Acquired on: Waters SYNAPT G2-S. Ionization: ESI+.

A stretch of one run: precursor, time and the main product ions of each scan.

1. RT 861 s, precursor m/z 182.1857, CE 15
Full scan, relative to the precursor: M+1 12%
Ion m/z, Abund
100.104, 44
128.044, 25
156.053, 20
165.096, 18
182.188, 100

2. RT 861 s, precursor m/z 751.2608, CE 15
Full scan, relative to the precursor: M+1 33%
Ion m/z, Abund
119.044, 62
181.078, 33
308.330, 34
353.159, 56
435.408, 18
478.505, 39
492.706, 43
495.453, 25
507.460, 61
531.926, 47
534.715, 67
535.478, 100
537.504, 32
592.708, 51
622.377, 24
660.919, 20
705.287, 68
730.943, 42
736.358, 19
749.690, 54
751.251, 37

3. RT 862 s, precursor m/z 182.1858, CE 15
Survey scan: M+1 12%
Ion m/z, Abund
115.037, 3
124.944, 100
124.990, 4
137.100, 8
142.081, 4
165.131, 41
182.183, 21
182.190, 13

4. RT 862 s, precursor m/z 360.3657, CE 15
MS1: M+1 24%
Ion m/z, Abund
58.059, 1
60.983, 2
69.062, 2
80.051, 2
91.047, 15
92.049, 3
119.082, 1
133.092, 2
147.093, 3
169.189, 1
224.133, 2
268.300, 35
268.747, 1
269.305, 3
270.305, 1
315.126, 2
329.758, 2
344.018, 3
360.367, 100

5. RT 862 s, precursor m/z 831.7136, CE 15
Ion m/z, Abund
73.039, 12
147.060, 8
207.027, 12
221.079, 20
221.083, 42
223.078, 8
266.996, 41
276.717, 7
281.051, 68
282.046, 8
299.176, 7
326.967, 7
341.020, 39
342.020, 7
355.073, 100
356.063, 9
356.075, 18
357.066, 14
357.077, 10
415.044, 14
416.044, 7
423.968, 7
429.097, 6
430.095, 6
503.115, 8
512.871, 14
520.640, 6
831.711, 40

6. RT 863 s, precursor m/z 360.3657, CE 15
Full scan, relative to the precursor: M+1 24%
Ion m/z, Abund
79.048, 4
91.047, 17
192.098, 3
195.090, 2
196.109, 3
230.282, 2
234.184, 2
268.299, 63
269.298, 9
270.315, 6
274.999, 2
297.753, 2
335.366, 4
351.202, 2
360.364, 100
360.371, 50

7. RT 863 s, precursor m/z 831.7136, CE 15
Ion m/z, Abund
73.040, 7
207.026, 14
221.076, 12
221.082, 16
222.079, 15
266.996, 14
267.003, 6
267.999, 8
281.051, 72
283.056, 7
295.101, 9
326.969, 7
341.022, 36
355.074, 100
356.073, 46
357.073, 21
358.072, 7
360.041, 7
400.988, 14
415.041, 5
429.097, 14
430.098, 11
460.960, 6
504.121, 6
535.469, 6
755.966, 9
769.362, 6
831.719, 62

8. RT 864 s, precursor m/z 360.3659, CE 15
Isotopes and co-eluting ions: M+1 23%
Ion m/z, Abund
91.046, 22
91.078, 2
92.049, 3
179.111, 1
199.143, 1
212.843, 1
213.749, 2
223.097, 1
225.888, 1
237.784, 2
238.091, 1
238.771, 1
262.845, 7
268.295, 15
268.301, 23
269.300, 12
269.308, 2
270.306, 3
271.136, 1
287.084, 1
305.378, 2
313.294, 2
319.312, 4
330.281, 3
344.331, 1
352.795, 1
358.234, 1
360.367, 100

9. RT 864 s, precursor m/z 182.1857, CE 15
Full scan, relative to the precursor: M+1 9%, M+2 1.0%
Ion m/z, Abund
84.039, 42
93.061, 36
100.106, 100
116.045, 96
118.882, 31
124.051, 87
129.053, 31
137.102, 90
169.073, 72
182.187, 49

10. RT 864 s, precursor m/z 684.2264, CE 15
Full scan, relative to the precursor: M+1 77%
Ion m/z, Abund
73.040, 20
147.056, 11
147.060, 21
149.057, 14
207.029, 88
211.010, 9
221.081, 56
223.083, 8
266.997, 19
281.049, 18
281.054, 37
283.051, 12
298.100, 12
324.984, 10
341.021, 100
342.022, 33
343.020, 24
344.018, 7
355.071, 38
356.072, 16
357.064, 16
429.096, 85
430.101, 21
431.088, 10
431.096, 12
489.066, 8
518.082, 9
684.233, 22

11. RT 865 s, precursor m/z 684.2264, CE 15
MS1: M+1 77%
Ion m/z, Abund
147.057, 23
207.028, 99
208.027, 11
221.078, 36
221.084, 32
222.087, 11
266.997, 36
267.994, 11
281.050, 34
295.100, 10
296.105, 10
324.989, 14
325.983, 16
328.971, 16
341.016, 100
342.014, 17
343.019, 36
355.073, 79
357.067, 14
366.154, 11
429.093, 37
429.101, 11
430.096, 18
431.091, 27
431.105, 12
538.503, 14
632.241, 13
684.230, 34

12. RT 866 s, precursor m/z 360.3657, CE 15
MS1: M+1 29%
Ion m/z, Abund
90.972, 1
91.048, 14
101.053, 1
121.083, 1
149.058, 2
169.885, 1
170.094, 1
174.089, 1
197.127, 1
208.086, 1
230.219, 1
232.173, 2
242.107, 2
243.160, 1
268.272, 1
268.293, 13
268.300, 8
268.321, 1
269.302, 8
328.960, 1
348.211, 1
356.858, 1
357.930, 1
360.366, 100
